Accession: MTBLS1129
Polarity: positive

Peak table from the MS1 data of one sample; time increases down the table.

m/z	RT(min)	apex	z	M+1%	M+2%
564.589	3.91	1.9e4	-	-	-
761.585	3.91	5.8e3	-	-	-
562.110	3.91	4.5e4	-	-	-
563.347	3.91	4.0e4	-	-	-
561.859	3.91	3.6e4	2	75	-
563.097	3.91	3.6e4	2	70	-
743.134	3.91	2.3e4	3	107	-
744.788	3.91	1.3e4	3	111	-
557.852	3.91	1.3e4	-	-	-
562.612	3.91	1.3e4	-	-	-
557.603	3.91	1.1e4	2	76	-
563.848	3.91	9.9e3	-	-	-
559.092	3.91	8.7e3	-	-	-
558.838	3.91	7.9e3	-	-	-
950.233	3.91	6.3e3	-	-	-
949.968	3.91	5.8e3	-	-	-
572.864	3.92	3.7e4	2	86	-
574.853	3.92	1.1e4	-	-	-
838.516	3.92	7.2e3	-	-	-
589.849	3.92	6.2e3	-	-	-
560.340	3.92	5.8e3	-	-	-
574.353	3.93	4.9e4	-	-	-
573.118	3.93	4.8e4	-	-	-
574.102	3.93	4.0e4	2	71	-
575.599	3.93	2.1e4	-	-	-
757.805	3.93	2.1e4	3	95	-
759.459	3.93	1.5e4	3	113	-
568.859	3.93	1.4e4	-	-	-
573.618	3.93	1.3e4	-	-	-
568.607	3.93	1.1e4	2	65	-
570.096	3.93	1.0e4	-	-	-
576.830	3.93	6.1e3	-	-	-
585.864	3.93	1.8e4	-	-	-
723.126	3.93	7.0e3	-	-	-
584.123	3.94	7.0e4	-	-	-
585.360	3.94	6.2e4	-	-	-
583.874	3.94	5.5e4	2	78	-
585.113	3.94	5.1e4	2	69	-
772.817	3.94	3.5e4	-	-	-
584.625	3.94	1.9e4	-	-	-
